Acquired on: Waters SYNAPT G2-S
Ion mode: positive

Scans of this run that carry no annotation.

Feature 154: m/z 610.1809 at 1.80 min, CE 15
VS, 50-100%: 266.999, 355.072 | S, 20-50%: 221.087, 281.053, 355.058, 356.072, 487.095 | M, 5-20%: 147.063, 147.067, 149.046, 184.167, 221.081, 251.969, 269.001, 282.051, 311.297, 326.963, 357.066, 400.977, 400.988, 415.038, 526.073

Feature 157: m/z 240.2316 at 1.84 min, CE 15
VS, 50-100%: 240.230 | M, 5-20%: 108.044, 109.075, 111.853, 117.853, 126.047, 142.080, 197.919, 201.865, 213.140, 214.123, 216.141, 221.798, 234.277 | W, 0-5%: 131.147, 151.150, 152.143, 154.063, 160.114, 190.047, 199.122, 210.922

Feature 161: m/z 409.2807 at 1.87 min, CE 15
VS, 50-100%: 171.150, 325.322, 409.282 | S, 20-50%: 103.058, 105.073, 108.146, 120.072, 121.066, 160.076, 166.160, 168.076, 174.188, 176.875, 195.109, 207.117, 227.947, 257.198, 320.143, 326.248, 352.803, 395.401, 407.273

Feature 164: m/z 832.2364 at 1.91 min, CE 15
VS, 50-100%: 281.051, 355.069 | S, 20-50%: 221.085, 266.999, 356.070 | M, 5-20%: 147.065, 207.029, 207.036, 222.085, 267.997, 282.052, 283.046, 326.962, 326.968, 341.010, 341.017, 357.068, 415.043, 416.035, 429.090, 430.086, 832.236

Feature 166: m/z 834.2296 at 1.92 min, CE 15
VS, 50-100%: 221.084, 281.052, 355.070, 356.072 | S, 20-50%: 266.997, 282.052, 341.017, 342.019, 357.066 | M, 5-20%: 147.066, 207.031, 222.083, 223.083, 268.006, 268.989, 283.047, 326.965, 326.973, 343.017, 400.985, 401.988, 402.979

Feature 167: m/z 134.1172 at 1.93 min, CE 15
VS, 50-100%: 110.039

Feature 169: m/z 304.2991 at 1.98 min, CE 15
VS, 50-100%: 304.298 | S, 20-50%: 212.235, 212.240 | M, 5-20%: 213.241, 246.151, 248.994, 250.967, 262.181 | W, 0-5%: 122.956, 129.069, 167.071, 168.084, 189.109, 190.089, 205.193, 222.931, 224.002, 231.129, 245.163, 263.190, 266.997, 274.114

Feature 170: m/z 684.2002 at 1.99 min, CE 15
VS, 50-100%: 341.017 | S, 20-50%: 207.033, 221.084, 266.999, 281.051, 342.018, 355.069, 429.087 | M, 5-20%: 147.066, 208.034, 222.083, 268.000, 282.051, 324.993, 343.016, 356.071, 357.064, 400.982, 430.087, 431.091, 684.199 | W, 0-5%: 223.080

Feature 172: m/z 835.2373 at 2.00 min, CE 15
VS, 50-100%: 143.121, 221.085, 234.869, 281.051, 355.069, 356.072, 357.067 | S, 20-50%: 223.079, 267.000, 282.046, 282.053, 283.048, 343.011, 343.020, 355.076, 402.977, 835.229, 835.245 | M, 5-20%: 108.952, 147.069, 207.031, 430.084

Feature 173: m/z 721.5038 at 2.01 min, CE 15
VS, 50-100%: 721.494, 721.510 | S, 20-50%: 112.897, 160.903, 162.102, 184.072, 209.164, 308.325, 394.400, 477.300, 579.350, 667.231, 686.683 | M, 5-20%: 112.894, 287.752, 372.778, 396.426, 421.204, 482.737, 496.232, 557.384, 668.514

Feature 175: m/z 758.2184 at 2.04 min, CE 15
VS, 50-100%: 281.050 | S, 20-50%: 147.065, 207.033, 221.084, 341.017 | M, 5-20%: 149.045, 222.085, 266.994, 267.002, 275.793, 282.046, 282.053, 283.048, 326.964, 342.017, 355.069, 357.067, 415.037, 429.087, 486.056, 503.107, 758.211

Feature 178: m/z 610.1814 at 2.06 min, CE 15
VS, 50-100%: 266.999, 281.049, 355.072, 356.067 | S, 20-50%: 221.081, 221.086, 355.063, 400.985 | M, 5-20%: 147.068, 148.068, 222.083, 267.995, 268.991, 282.049, 285.008, 326.969, 328.961, 341.018, 357.064, 357.073, 401.987, 402.988

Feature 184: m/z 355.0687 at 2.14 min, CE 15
VS, 50-100%: 250.967, 267.001 | S, 20-50%: 136.062, 161.061, 178.963, 214.121, 216.950, 222.940, 250.973, 252.963, 267.994, 268.991, 285.005, 324.987, 341.017 | M, 5-20%: 161.135, 173.079, 182.098, 254.216, 268.002, 268.292, 316.929

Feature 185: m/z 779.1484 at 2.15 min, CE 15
VS, 50-100%: 779.151 | S, 20-50%: 740.465, 757.969 | M, 5-20%: 144.101, 178.875, 181.098, 215.122, 228.154, 263.098, 266.994, 285.245, 383.363, 506.425, 510.454, 535.676, 537.484, 537.494, 559.680, 584.871, 666.543, 705.109, 722.511

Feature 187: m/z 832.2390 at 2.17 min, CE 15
VS, 50-100%: 221.084, 281.049, 355.070 | S, 20-50%: 266.999, 281.055, 356.072 | M, 5-20%: 147.065, 207.032, 222.089, 268.000, 282.050, 326.963, 326.971, 341.018, 342.019, 356.063, 357.065, 415.034, 416.039, 429.087, 430.090, 832.245

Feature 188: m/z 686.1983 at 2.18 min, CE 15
VS, 50-100%: 341.018, 342.015, 343.015, 429.088, 430.088, 431.085 | S, 20-50%: 147.066, 207.032, 221.086, 222.087, 266.996, 268.996, 281.048, 282.048, 283.047, 355.068, 356.069, 357.063 | M, 5-20%: 209.034, 223.081, 401.981, 686.192

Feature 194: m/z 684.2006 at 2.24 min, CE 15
VS, 50-100%: 341.017 | S, 20-50%: 147.065, 207.032, 221.083, 266.997, 281.049, 342.019, 343.014, 355.070, 429.088, 430.088 | M, 5-20%: 149.044, 208.032, 222.085, 268.001, 282.053, 324.986, 325.984, 357.066, 400.986, 401.983, 684.199

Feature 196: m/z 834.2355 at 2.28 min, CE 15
VS, 50-100%: 281.051, 355.069, 356.070, 357.065 | S, 20-50%: 221.085, 222.087, 266.999, 268.995, 281.046, 282.050, 283.046, 283.054, 341.017 | M, 5-20%: 147.066, 223.080, 282.056, 326.963, 342.015, 343.019, 356.061, 357.072, 359.063

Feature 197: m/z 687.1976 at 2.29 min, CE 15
VS, 50-100%: 207.031, 341.017, 343.016, 431.088 | S, 20-50%: 147.066, 208.031, 221.085, 342.013, 355.067, 356.070, 358.065, 402.980, 429.089 | M, 5-20%: 149.044, 149.064, 267.000, 267.997, 268.996, 281.048, 283.045, 401.986, 687.201

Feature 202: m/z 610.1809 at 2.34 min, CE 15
VS, 50-100%: 355.068 | S, 20-50%: 221.083, 266.998, 281.051, 356.069 | M, 5-20%: 147.065, 148.066, 222.085, 268.000, 268.996, 282.050, 283.047, 326.964, 357.067, 400.981, 402.984, 415.039, 610.184 | W, 0-5%: 149.044, 225.042, 267.992, 531.063

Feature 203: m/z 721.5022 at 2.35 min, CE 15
VS, 50-100%: 114.893, 721.508 | S, 20-50%: 110.096, 112.895, 133.088, 154.118, 247.075, 285.182, 296.732, 306.205, 328.729, 372.667, 382.401, 412.943, 425.264, 573.038, 579.362, 592.211, 663.380, 695.600, 701.522, 713.396

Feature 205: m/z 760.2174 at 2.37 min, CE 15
VS, 50-100%: 281.052, 282.050 | S, 20-50%: 147.066, 283.047, 326.963, 341.011 | M, 5-20%: 207.035, 221.085, 266.998, 327.961, 328.964, 341.018, 342.014, 342.023, 343.017, 355.070, 416.031, 417.030, 431.086, 503.099, 504.108, 505.102

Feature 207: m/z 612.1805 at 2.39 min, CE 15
VS, 50-100%: 221.083, 266.999, 281.050, 282.052, 283.045, 355.072, 357.062 | S, 20-50%: 147.066, 176.875, 207.031, 223.080, 265.017, 267.994, 268.003, 268.997, 283.054, 356.063, 356.075, 357.068, 400.983, 402.975, 453.216

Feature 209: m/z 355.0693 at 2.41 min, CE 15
VS, 50-100%: 267.004, 267.998 | S, 20-50%: 198.124, 222.938, 251.974, 268.980, 296.291, 339.186 | M, 5-20%: 143.118, 184.071, 199.134, 225.109, 250.967, 251.104, 252.969, 257.102, 257.871, 322.208, 323.008, 324.325, 339.176, 341.019

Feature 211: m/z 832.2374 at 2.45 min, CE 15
VS, 50-100%: 281.051, 355.069 | S, 20-50%: 221.080, 221.086, 266.999, 282.051, 341.016 | M, 5-20%: 147.065, 207.032, 222.087, 283.044, 326.966, 342.022, 356.066, 356.075, 357.066, 400.983, 401.982, 415.035, 429.085, 431.090, 832.227

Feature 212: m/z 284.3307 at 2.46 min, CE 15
VS, 50-100%: 284.331 | W, 0-5%: 106.090, 165.087, 169.095, 177.062, 190.147, 199.116, 203.038, 211.047, 213.140, 224.909, 226.075, 238.200, 240.234, 241.195, 242.150, 244.125, 250.969, 263.082, 267.003, 268.103, 269.159

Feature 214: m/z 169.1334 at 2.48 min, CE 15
VS, 50-100%: 115.056, 117.053, 153.136 | S, 20-50%: 106.067

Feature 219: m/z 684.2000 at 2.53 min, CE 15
VS, 50-100%: 341.017 | S, 20-50%: 207.032, 221.084, 342.017, 343.015, 355.069, 429.089 | M, 5-20%: 147.066, 149.045, 149.063, 222.086, 266.997, 281.050, 324.988, 325.986, 355.078, 356.068, 400.982, 402.978, 430.089, 431.084, 684.209

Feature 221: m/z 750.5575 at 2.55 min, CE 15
VS, 50-100%: 750.556 | M, 5-20%: 108.044, 114.895, 236.149, 236.176, 523.182, 701.699 | W, 0-5%: 110.096, 123.115, 214.143, 265.126, 268.750, 283.263, 286.771, 360.040, 464.187, 480.292, 487.657, 541.220, 557.139, 659.416, 668.216

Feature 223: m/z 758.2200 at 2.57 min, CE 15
VS, 50-100%: 281.051 | S, 20-50%: 221.084, 282.051, 341.017 | M, 5-20%: 147.064, 147.070, 149.044, 207.035, 222.084, 266.999, 283.046, 324.986, 326.964, 342.015, 355.069, 356.070, 357.067, 415.036, 416.035, 429.087, 503.105, 758.213

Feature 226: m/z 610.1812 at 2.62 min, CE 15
VS, 50-100%: 266.998, 281.051, 355.069 | S, 20-50%: 147.066, 221.083, 268.003, 356.074, 357.066 | M, 5-20%: 147.063, 149.046, 222.086, 223.083, 266.991, 267.993, 268.996, 282.052, 283.049, 285.009, 326.964, 358.066, 400.977, 610.186

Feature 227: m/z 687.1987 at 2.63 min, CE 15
VS, 50-100%: 341.016, 343.011, 431.087 | S, 20-50%: 147.064, 207.031, 221.085, 268.995, 281.050, 283.047, 342.022, 343.018, 355.069, 358.066, 430.090 | M, 5-20%: 147.070, 176.875, 222.087, 267.997, 345.010, 389.209, 403.987, 432.093

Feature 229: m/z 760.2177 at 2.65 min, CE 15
VS, 50-100%: 281.050 | S, 20-50%: 147.064, 221.086, 282.050, 283.046, 341.019 | M, 5-20%: 149.044, 207.028, 207.035, 222.088, 284.043, 326.965, 327.969, 342.016, 343.017, 344.020, 355.068, 416.037, 417.032, 504.107, 505.099, 760.227

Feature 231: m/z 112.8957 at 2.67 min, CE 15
VS, 50-100%: 101.568, 107.990

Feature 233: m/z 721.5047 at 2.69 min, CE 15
VS, 50-100%: 130.067, 178.876, 199.174, 227.202, 325.325, 410.441, 424.379, 535.124, 537.530, 574.194, 608.488, 609.945, 610.280, 616.525, 619.396, 624.201, 675.475, 679.412, 684.895 | S, 20-50%: 484.958, 608.696, 698.486

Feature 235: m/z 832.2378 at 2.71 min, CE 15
VS, 50-100%: 281.050, 355.070 | S, 20-50%: 147.065, 207.033, 221.085, 266.999, 356.069 | M, 5-20%: 222.083, 223.081, 282.047, 282.056, 283.050, 326.964, 341.011, 341.018, 342.019, 357.071, 400.986, 415.032, 429.086, 503.100, 832.242

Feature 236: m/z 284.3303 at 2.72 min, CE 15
VS, 50-100%: 284.330 | M, 5-20%: 241.147 | W, 0-5%: 100.074, 105.071, 110.082, 121.100, 135.100, 152.147, 160.973, 165.101, 183.116, 188.024, 190.160, 194.983, 211.147, 214.101, 233.111, 250.970, 250.986, 255.132, 258.134, 269.195

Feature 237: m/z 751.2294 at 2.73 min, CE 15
VS, 50-100%: 167.184, 277.744 | S, 20-50%: 114.892, 139.917, 184.071, 204.084, 236.157, 272.100, 323.007, 347.150, 445.913, 626.528, 627.695, 641.910, 661.215, 668.469, 725.474, 738.417 | M, 5-20%: 308.240, 327.081, 467.408, 497.129

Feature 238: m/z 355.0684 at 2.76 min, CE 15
VS, 50-100%: 250.969, 266.998 | M, 5-20%: 137.130, 177.082, 178.965, 187.144, 213.109, 222.937, 245.897, 251.963, 268.003, 268.987, 269.001, 282.274, 295.280, 296.296, 296.919, 310.276, 324.992, 326.986, 338.260, 340.184

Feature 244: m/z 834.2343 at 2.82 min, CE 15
VS, 50-100%: 221.084, 266.998, 281.051, 282.050, 355.070, 356.070, 357.069 | S, 20-50%: 147.066, 207.034, 222.084, 283.047, 326.967, 341.018, 342.020, 343.016, 400.986, 834.240 | M, 5-20%: 149.045, 267.997, 327.964, 415.036, 416.033

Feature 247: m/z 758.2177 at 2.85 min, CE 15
VS, 50-100%: 281.050 | S, 20-50%: 147.065, 207.032, 221.085, 282.050, 341.016 | M, 5-20%: 149.045, 266.998, 283.047, 326.967, 342.017, 343.019, 355.067, 355.075, 356.068, 399.898, 415.030, 416.034, 429.086, 503.099, 504.109, 758.220

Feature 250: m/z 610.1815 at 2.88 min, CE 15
VS, 50-100%: 266.999, 281.050, 355.068 | S, 20-50%: 147.065, 221.084, 400.984 | M, 5-20%: 207.032, 222.084, 223.085, 265.023, 267.993, 267.999, 282.050, 282.058, 326.965, 356.062, 356.069, 357.065, 357.072, 385.952, 402.982, 415.036

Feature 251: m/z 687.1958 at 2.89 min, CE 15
VS, 50-100%: 207.033, 341.018, 342.019, 343.010, 343.019, 357.071, 430.087, 431.080, 431.091 | S, 20-50%: 112.895, 147.066, 209.029, 221.084, 222.086, 266.999, 281.055, 325.992, 344.012, 344.023, 402.980, 432.085, 687.191

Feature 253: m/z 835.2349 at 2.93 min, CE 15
VS, 50-100%: 221.084, 281.050, 355.068, 357.066 | S, 20-50%: 147.067, 207.033, 266.996, 267.997, 282.055, 283.046, 341.017, 356.070, 431.087, 482.119, 835.227 | M, 5-20%: 208.035, 222.082, 268.999, 282.043, 343.019, 356.060, 810.597

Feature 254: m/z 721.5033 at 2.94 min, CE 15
VS, 50-100%: 313.274, 339.330, 341.014, 411.861, 483.114, 501.160, 571.483, 694.604, 705.370, 721.501 | S, 20-50%: 114.124, 120.903, 135.113, 160.903, 247.216, 267.812, 294.003, 309.106, 445.151, 521.302, 606.937, 630.842

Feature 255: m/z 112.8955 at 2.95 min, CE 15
VS, 50-100%: 100.793

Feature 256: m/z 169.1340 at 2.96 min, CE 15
VS, 50-100%: 137.107, 141.071, 169.132 | S, 20-50%: 115.050, 158.068, 167.149

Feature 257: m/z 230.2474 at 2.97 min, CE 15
VS, 50-100%: 146.072, 149.107, 150.112, 156.067, 178.124, 197.084, 212.237, 215.146 | S, 20-50%: 131.087, 145.039, 147.068, 161.072, 161.102, 165.151, 172.115, 173.099, 174.058, 178.084, 189.165, 201.050, 220.863, 226.278

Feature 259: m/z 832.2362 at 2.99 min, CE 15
VS, 50-100%: 281.051, 355.068 | S, 20-50%: 221.083, 266.998, 282.050, 341.018, 356.068 | M, 5-20%: 147.066, 149.044, 267.996, 326.964, 342.019, 357.067, 400.983, 415.035, 416.035, 429.096, 503.109, 832.241 | W, 0-5%: 207.032, 222.087, 225.042

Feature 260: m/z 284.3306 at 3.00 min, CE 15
VS, 50-100%: 284.331 | M, 5-20%: 100.077, 178.968 | W, 0-5%: 110.032, 111.001, 125.076, 128.062, 151.119, 171.097, 171.116, 177.091, 183.000, 185.045, 190.137, 201.100, 219.194, 240.235, 251.963, 258.281, 266.059, 267.992, 276.059

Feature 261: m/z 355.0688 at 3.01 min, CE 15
VS, 50-100%: 232.235, 250.965, 266.997 | S, 20-50%: 112.114 | M, 5-20%: 119.085, 136.061, 146.112, 151.038, 156.079, 243.144, 248.052, 251.962, 254.949, 298.166, 302.218, 324.984, 326.961, 326.968, 339.182, 340.188, 340.203, 355.069

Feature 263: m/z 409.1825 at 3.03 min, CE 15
VS, 50-100%: 327.073, 409.180 | S, 20-50%: 109.103, 112.898, 173.132, 178.869, 198.093, 228.234, 233.231, 255.238, 318.043, 327.083, 329.259, 347.263, 351.245, 354.081, 373.253, 390.940 | M, 5-20%: 147.116, 152.059, 162.900, 394.164

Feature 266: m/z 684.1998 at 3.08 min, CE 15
VS, 50-100%: 341.017 | S, 20-50%: 207.031, 221.085, 266.998, 342.016, 355.069, 429.087 | M, 5-20%: 147.066, 149.045, 222.086, 225.043, 267.998, 281.051, 324.985, 343.017, 356.070, 400.985, 430.080, 430.086, 431.087, 684.203 | W, 0-5%: 359.025

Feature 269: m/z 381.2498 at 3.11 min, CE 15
VS, 50-100%: 139.915, 201.131, 212.110, 248.093, 324.326, 327.067, 338.316, 340.313, 341.015, 348.265, 364.199 | S, 20-50%: 119.088, 152.074, 176.144, 212.104, 271.322, 299.195, 306.178, 325.993, 327.080, 341.007, 357.126

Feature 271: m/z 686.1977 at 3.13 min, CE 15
VS, 50-100%: 281.050, 341.018, 342.018, 343.015, 356.071, 430.089, 431.086 | S, 20-50%: 147.066, 207.032, 221.085, 223.080, 326.984, 357.071, 475.864, 686.193 | M, 5-20%: 266.999, 267.995, 282.047, 403.980, 429.083, 433.086, 531.870

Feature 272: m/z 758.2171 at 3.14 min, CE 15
VS, 50-100%: 281.051, 341.016 | S, 20-50%: 147.067, 207.031, 221.084 | M, 5-20%: 267.001, 282.050, 283.048, 326.966, 342.019, 343.011, 355.068, 356.070, 415.034, 416.040, 417.034, 429.089, 503.108, 504.102, 758.221 | W, 0-5%: 324.986, 342.012

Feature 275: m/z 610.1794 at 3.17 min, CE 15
VS, 50-100%: 266.999, 355.070 | S, 20-50%: 147.066, 221.084, 281.050, 356.073, 400.984 | M, 5-20%: 222.082, 267.996, 282.051, 284.046, 285.008, 326.964, 357.060, 357.069, 401.979, 415.033 | W, 0-5%: 149.048, 222.089, 268.999, 327.967, 357.076

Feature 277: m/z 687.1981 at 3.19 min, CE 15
VS, 50-100%: 341.017, 343.014 | S, 20-50%: 147.064, 207.032, 209.031, 221.084, 223.077, 266.998, 342.018, 357.070, 429.089, 431.086, 432.083, 433.086 | M, 5-20%: 149.046, 192.945, 343.026, 344.008, 344.017, 355.069, 356.066, 687.203

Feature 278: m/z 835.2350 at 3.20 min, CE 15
VS, 50-100%: 221.085, 281.049, 355.068, 356.070, 357.064, 357.072 | S, 20-50%: 147.065, 207.032, 222.084, 266.999, 268.996, 282.053, 283.046, 284.050, 326.966, 341.017, 342.013, 343.018, 355.075, 358.076, 416.039, 835.240

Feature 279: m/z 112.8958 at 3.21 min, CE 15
VS, 50-100%: 101.591

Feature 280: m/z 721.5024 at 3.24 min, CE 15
VS, 50-100%: 112.894, 112.897, 171.137, 183.148, 192.816, 247.207, 266.886, 308.847, 366.792, 376.352, 394.740, 398.730, 417.409, 435.351, 441.428, 545.805, 593.460, 603.533, 614.146, 683.941, 701.967, 706.482

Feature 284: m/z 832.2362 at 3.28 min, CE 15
VS, 50-100%: 281.051, 355.068 | S, 20-50%: 207.033, 221.084, 266.999, 341.017, 356.069 | M, 5-20%: 147.065, 222.084, 282.051, 283.049, 292.241, 326.963, 357.063, 357.072, 401.984, 832.238 | W, 0-5%: 265.019, 267.996, 341.007, 429.076, 429.089

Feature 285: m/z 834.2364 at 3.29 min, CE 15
VS, 50-100%: 281.050, 355.069, 357.066 | S, 20-50%: 207.031, 221.084, 282.052, 356.069, 415.036, 834.234 | M, 5-20%: 147.064, 204.249, 223.082, 266.998, 268.001, 268.998, 283.044, 283.051, 341.019, 342.021, 343.018, 416.040, 429.088
